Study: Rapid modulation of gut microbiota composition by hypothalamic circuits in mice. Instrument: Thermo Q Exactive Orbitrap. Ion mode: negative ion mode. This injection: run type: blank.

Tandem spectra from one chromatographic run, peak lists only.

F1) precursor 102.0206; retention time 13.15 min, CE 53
[91.991, 1000] | [87.293, 835] | [71.281, 785] | [58.774, 673]

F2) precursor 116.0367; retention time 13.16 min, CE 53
[108.310, 899] | [91.992, 1000] | [66.431, 920] | [63.861, 970] | [57.063, 770] | [51.005, 767]

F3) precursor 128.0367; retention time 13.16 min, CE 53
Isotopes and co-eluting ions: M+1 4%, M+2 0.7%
[117.260, 389] | [116.736, 433] | [97.296, 368] | [91.990, 461] | [87.705, 375] | [84.944, 1000] | [64.154, 330] | [52.363, 319]

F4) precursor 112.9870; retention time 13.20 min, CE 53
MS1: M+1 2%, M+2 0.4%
[112.987, 42] | [86.710, 13] | [68.996, 1000] | [61.201, 12] | [58.955, 13] | [57.411, 13] | [56.222, 12] | [55.510, 15]

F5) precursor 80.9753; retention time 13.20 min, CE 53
[78.627, 912] | [51.196, 1000]

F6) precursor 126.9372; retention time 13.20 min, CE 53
[102.918, 204] | [85.992, 197] | [82.947, 1000]

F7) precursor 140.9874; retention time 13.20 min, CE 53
[78.292, 888] | [56.685, 1000] | [55.700, 978] | [55.030, 788]

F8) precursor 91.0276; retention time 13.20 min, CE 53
[79.405, 929] | [70.751, 976] | [70.645, 970] | [68.730, 923] | [65.716, 1000] | [59.511, 885]

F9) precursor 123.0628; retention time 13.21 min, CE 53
[91.990, 700] | [77.029, 1000] | [70.995, 341] | [53.885, 295] | [53.578, 277] | [53.192, 285]

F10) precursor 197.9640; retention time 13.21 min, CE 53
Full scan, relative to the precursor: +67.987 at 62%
[128.991, 73] | [88.052, 79] | [70.989, 61] | [61.988, 1000] | [60.080, 68]

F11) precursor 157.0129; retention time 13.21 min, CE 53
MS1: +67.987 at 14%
[142.088, 332] | [141.055, 407] | [136.940, 392] | [104.040, 370] | [91.990, 575] | [89.025, 1000]

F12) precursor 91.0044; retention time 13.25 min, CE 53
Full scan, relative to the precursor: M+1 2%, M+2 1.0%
[83.427, 856] | [66.376, 1000] | [57.291, 803] | [50.675, 764]

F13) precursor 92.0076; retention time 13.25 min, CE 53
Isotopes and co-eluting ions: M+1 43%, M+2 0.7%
[72.767, 947] | [71.525, 1000] | [57.055, 914]

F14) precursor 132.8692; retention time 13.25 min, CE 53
[132.869, 1000] | [80.072, 91] | [68.996, 468]

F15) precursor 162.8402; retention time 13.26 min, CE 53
[162.840, 1000] | [101.552, 371] | [71.940, 292] | [61.988, 941] | [58.348, 302]

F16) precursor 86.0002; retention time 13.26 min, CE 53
[86.000, 1000] | [79.608, 177] | [66.656, 170] | [58.180, 161]

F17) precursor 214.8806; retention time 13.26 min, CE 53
[136.729, 227] | [122.896, 1000] | [117.304, 196] | [61.988, 926] | [61.941, 166] | [60.827, 158] | [57.238, 190] | [50.762, 157]

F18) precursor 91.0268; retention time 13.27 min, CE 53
[83.219, 1000] | [71.852, 945] | [60.451, 881] | [53.675, 850] | [53.536, 972] | [52.438, 851]

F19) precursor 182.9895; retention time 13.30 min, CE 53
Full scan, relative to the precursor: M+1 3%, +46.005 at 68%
[112.987, 243] | [68.996, 1000]

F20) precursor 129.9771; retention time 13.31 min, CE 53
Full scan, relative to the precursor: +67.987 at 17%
[116.872, 18] | [91.992, 33] | [78.057, 16] | [61.988, 1000] | [58.966, 16] | [54.998, 17]

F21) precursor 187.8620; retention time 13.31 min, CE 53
[159.880, 291] | [141.869, 563] | [91.992, 125] | [61.988, 1000]

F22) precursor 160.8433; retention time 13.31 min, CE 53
[160.843, 1000] | [96.841, 247] | [86.815, 291] | [86.223, 300] | [84.591, 281] | [55.217, 245] | [53.363, 232]

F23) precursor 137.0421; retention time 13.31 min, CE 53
[92.048, 1000] | [91.991, 597] | [56.891, 466]

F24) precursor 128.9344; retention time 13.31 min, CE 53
[91.989, 594] | [84.944, 1000] | [67.499, 345] | [64.961, 309]

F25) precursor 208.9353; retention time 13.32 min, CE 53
[94.158, 816] | [92.397, 938] | [89.146, 978] | [86.914, 1000] | [83.599, 859] | [68.720, 905] | [64.222, 782] | [53.816, 908] | [50.316, 766]

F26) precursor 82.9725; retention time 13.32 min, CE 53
[80.116, 1000] | [66.782, 901] | [59.444, 887]

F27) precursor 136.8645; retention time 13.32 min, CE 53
[136.864, 1000] | [128.857, 291] | [92.049, 538] | [57.051, 198]

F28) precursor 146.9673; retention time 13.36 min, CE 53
[61.988, 1000]

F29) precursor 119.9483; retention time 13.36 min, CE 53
[101.129, 43] | [91.993, 67] | [61.988, 1000] | [56.924, 36]

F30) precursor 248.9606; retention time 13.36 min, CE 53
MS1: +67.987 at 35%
[158.734, 793] | [93.196, 721] | [92.921, 775] | [91.990, 1000] | [88.641, 767] | [88.430, 767] | [63.672, 653] | [56.112, 779] | [51.324, 622] | [50.896, 667]

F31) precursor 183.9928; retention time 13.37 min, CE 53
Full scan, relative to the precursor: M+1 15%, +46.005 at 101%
[137.058, 95] | [117.012, 81] | [113.991, 123] | [112.987, 84] | [69.999, 399] | [68.996, 1000]

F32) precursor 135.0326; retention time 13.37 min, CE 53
[135.033, 588] | [118.022, 176] | [92.027, 1000] | [89.025, 414] | [65.015, 515] | [52.062, 137]

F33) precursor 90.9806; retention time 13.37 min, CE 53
[82.603, 928] | [77.433, 984] | [68.313, 1000] | [64.604, 866]

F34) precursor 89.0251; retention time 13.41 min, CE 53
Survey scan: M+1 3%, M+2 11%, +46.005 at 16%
[89.025, 1000] | [85.003, 30] | [72.057, 27] | [55.915, 23] | [54.046, 28]

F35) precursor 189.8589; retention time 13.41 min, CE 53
[161.877, 373] | [161.843, 140] | [143.867, 520] | [139.011, 135] | [115.139, 135] | [91.989, 132] | [61.988, 1000]

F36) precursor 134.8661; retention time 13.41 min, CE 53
[134.867, 1000] | [125.028, 126] | [114.932, 132] | [92.026, 580] | [65.015, 338]

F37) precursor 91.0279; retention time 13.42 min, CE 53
[74.323, 1000] | [53.264, 908] | [50.309, 832]

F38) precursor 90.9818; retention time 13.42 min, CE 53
[67.058, 938] | [56.249, 904] | [54.112, 1000]

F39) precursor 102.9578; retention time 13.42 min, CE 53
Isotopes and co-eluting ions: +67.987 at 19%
[95.719, 777] | [91.991, 883] | [78.551, 658] | [67.424, 661] | [66.883, 741] | [61.988, 1000] | [51.548, 527]

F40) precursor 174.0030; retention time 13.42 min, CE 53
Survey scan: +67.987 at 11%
[155.949, 96] | [152.154, 67] | [102.002, 65] | [71.058, 59] | [69.021, 54] | [61.988, 1000] | [60.083, 72]
